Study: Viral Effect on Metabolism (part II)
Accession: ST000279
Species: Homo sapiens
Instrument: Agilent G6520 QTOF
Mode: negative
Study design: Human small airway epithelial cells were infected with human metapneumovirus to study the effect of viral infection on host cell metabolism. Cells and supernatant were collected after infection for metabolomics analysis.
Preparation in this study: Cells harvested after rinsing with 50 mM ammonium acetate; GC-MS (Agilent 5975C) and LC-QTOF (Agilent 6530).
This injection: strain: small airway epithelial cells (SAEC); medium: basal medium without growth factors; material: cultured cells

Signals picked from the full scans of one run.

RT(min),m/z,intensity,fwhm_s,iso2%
29.36,125.007,1.1e3,22,-
29.36,194.983,1.0e3,31,-
29.36,984.998,9.4e2,28,-
29.38,706.994,9.2e2,196,-
29.41,115.077,1.5e3,18,-
29.43,194.931,1.4e3,9,-
29.43,418.249,1.2e3,17,-
29.43,475.301,1.2e3,35,-
29.46,253.073,2.6e3,12,-
29.46,258.921,2.0e3,103,-
29.46,210.929,1.9e3,11,-
29.46,605.997,1.1e3,120,-
29.46,250.036,9.3e2,7,-
29.48,263.041,2.0e3,30,-
29.48,463.282,8.9e2,7,-
29.48,194.978,8.8e2,11,-
29.50,352.856,1.0e3,34,-
29.50,236.176,9.1e2,18,-
29.51,304.172,1.0e3,9,-
29.55,404.232,8.9e2,109,-
29.56,261.057,1.6e3,117,-
29.58,210.925,1.7e3,15,-
29.58,276.048,1.0e3,68,-
29.61,234.924,1.4e3,46,-
29.61,183.007,1.0e3,76,-
29.63,344.991,1.5e3,20,-
29.63,129.092,1.2e3,92,-
29.63,196.993,1.1e3,16,-
29.65,156.949,1.8e3,51,-
29.65,254.022,1.0e3,53,-
29.66,194.937,1.8e3,27,-
29.68,275.104,1.7e3,8,-
29.68,263.099,9.7e2,15,-
29.68,435.278,9.5e2,8,-
29.70,195.035,1.0e3,10,-
29.70,352.035,9.0e2,40,-
29.71,448.267,1.1e3,24,-
29.75,210.928,1.9e3,36,-
29.75,271.027,1.7e3,12,-
29.76,192.903,8.9e2,26,-
29.83,307.011,1.8e3,131,-
29.85,463.288,9.9e2,13,-
29.85,391.243,9.1e2,15,-
29.86,263.042,2.0e3,12,-
29.86,196.997,1.1e3,42,-
29.86,591.329,9.9e2,12,-
29.86,266.152,9.5e2,36,-
29.88,310.902,1.3e3,54,-
29.90,255.025,1.3e3,138,-
29.90,195.035,1.3e3,5,-
29.90,326.021,1.1e3,97,-
29.90,356.992,8.9e2,59,-
29.93,194.905,1.3e3,7,-
29.93,261.126,1.0e3,68,-
29.95,235.181,2.5e3,332,-
29.95,344.986,1.5e3,15,-
29.95,402.994,1.0e3,113,-
29.96,253.072,2.6e3,54,-
29.96,423.099,9.2e2,6,-
29.98,293.177,9.1e2,29,-
30.00,253.217,2.2e3,202,-
30.00,297.152,1.1e3,72,-
30.01,237.091,9.8e2,26,-
30.01,356.998,9.6e2,15,-
30.01,361.191,9.5e2,36,-
30.03,336.898,1.7e3,65,-
30.06,199.170,1.6e3,133,-
30.06,276.047,9.1e2,8,-
30.08,274.052,2.1e3,18,-
30.08,418.251,1.1e3,99,-
30.08,449.290,9.3e2,20,-
30.10,365.260,1.2e3,7,-
30.13,263.042,2.1e3,27,-
30.15,408.279,1.0e3,12,-
30.16,444.971,1.8e3,111,-
30.16,194.930,1.5e3,9,-
30.16,434.287,9.9e2,7,-
30.16,449.284,9.7e2,58,-
30.16,266.150,9.3e2,41,-
30.18,194.937,1.9e3,10,-
30.20,194.056,9.4e2,23,-
30.20,530.964,9.4e2,65,-
30.21,312.987,1.5e3,77,-
30.23,430.973,1.6e3,126,-
30.23,434.294,1.2e3,12,-
30.23,234.922,1.1e3,35,-
30.26,609.355,9.2e2,39,-
30.28,334.144,1.0e3,25,-
30.28,134.974,9.6e2,52,-
30.30,271.025,1.4e3,20,-
30.30,156.949,1.4e3,50,-
30.30,365.255,9.6e2,10,-
30.31,248.048,1.6e3,36,-
30.31,344.990,1.5e3,42,-
30.35,254.138,1.0e3,39,-
30.36,414.252,1.3e3,132,-
30.38,263.044,1.9e3,10,-
30.38,210.925,1.6e3,16,-
30.38,462.281,8.8e2,11,-
30.40,262.074,1.4e3,43,-
30.41,311.169,1.4e3,219,-
30.43,225.079,1.6e3,105,-
30.43,383.118,9.0e2,15,-
30.45,380.975,2.3e3,259,-
30.45,255.026,1.7e3,51,-
30.46,591.335,9.4e2,36,-
30.46,194.058,9.3e2,26,-
30.48,544.964,1.5e3,278,-
30.48,194.983,9.3e2,7,-
30.51,230.992,2.3e3,11,-
30.51,434.291,1.2e3,57,-
30.51,277.055,9.1e2,26,-
30.53,318.148,1.2e3,94,-
30.53,263.102,1.0e3,25,-
30.61,195.036,1.1e3,11,-
30.61,423.094,8.9e2,63,-
30.63,286.047,1.1e3,120,-
30.65,116.074,1.3e3,6,-
30.65,291.101,1.2e3,138,-
30.66,116.999,1.1e3,92,-
30.68,365.107,1.1e3,8,-
30.71,192.070,1.3e3,158,-
30.71,234.925,9.1e2,26,-
30.73,241.217,2.2e3,429,-
30.73,116.072,1.4e3,45,-
30.73,220.066,1.3e3,103,-
30.75,138.941,2.0e3,185,-
30.75,196.998,1.1e3,14,-
30.76,475.297,8.8e2,30,-
30.78,210.928,1.9e3,30,-
30.78,262.072,1.2e3,11,-
30.78,334.143,1.0e3,27,-
30.78,293.176,9.8e2,42,-
30.81,344.995,1.3e3,11,-
30.81,365.109,1.2e3,37,-
30.81,194.984,1.0e3,31,-
30.81,114.928,9.6e2,4,-
30.83,225.078,1.5e3,15,-
30.85,230.988,2.6e3,16,-
30.85,480.967,1.0e3,21,-
30.86,337.234,1.4e3,45,-
30.86,194.055,1.2e3,8,-
30.90,263.042,2.2e3,65,-
30.90,341.030,1.4e3,18,-
30.90,461.292,9.8e2,104,-
30.91,271.022,1.5e3,30,-
30.91,263.103,1.0e3,9,-
30.91,365.255,9.9e2,9,-
30.91,402.993,9.2e2,13,-
30.91,287.100,8.9e2,18,-
30.95,196.994,1.0e3,28,-
30.96,345.091,1.3e3,11,-
30.96,183.007,9.8e2,14,-
31.01,194.936,1.6e3,15,-
31.01,220.064,1.3e3,23,-
31.01,344.990,1.2e3,22,-
31.03,248.050,1.5e3,30,-
31.03,325.184,1.3e3,249,-
31.03,271.023,1.2e3,10,-
31.03,194.057,9.3e2,24,-
31.03,336.894,9.3e2,6,-
31.05,196.999,1.1e3,4,-
31.05,195.036,9.9e2,22,-
31.06,261.057,1.9e3,78,-
31.06,194.933,1.6e3,12,-
31.10,215.036,1.7e3,307,-
31.10,530.965,1.1e3,95,-
31.10,365.261,1.1e3,18,-
31.10,250.029,8.9e2,13,-
31.13,334.140,1.0e3,12,-
31.13,276.050,1.0e3,32,-
31.15,183.007,1.0e3,24,-
31.18,115.076,1.7e3,315,-
31.20,269.046,9.0e2,7,-
31.21,318.148,1.1e3,154,-
31.21,156.952,9.9e2,13,-
31.23,210.926,1.9e3,43,-
31.25,312.986,1.4e3,94,-
31.25,237.090,1.1e3,65,-
31.25,234.923,1.0e3,32,-
31.26,448.264,1.2e3,109,-
31.26,326.021,9.6e2,129,-
31.28,605.997,9.5e2,60,-
31.31,255.027,1.5e3,48,-
31.31,352.855,9.4e2,100,-
31.33,447.268,1.1e3,7,-
31.33,263.100,8.9e2,25,-
31.35,194.930,1.5e3,15,-
31.35,459.308,8.9e2,23,-
31.38,196.996,1.0e3,12,-
31.40,180.993,2.3e3,12,-
31.40,134.972,9.3e2,47,-
31.41,258.921,1.7e3,68,-
31.41,210.929,1.5e3,10,-
31.41,220.065,1.5e3,145,-
31.43,365.259,1.1e3,17,-
31.43,125.007,9.0e2,29,-
31.46,780.028,1.0e3,256,-
31.48,262.073,1.2e3,56,-
31.48,365.110,1.2e3,10,-
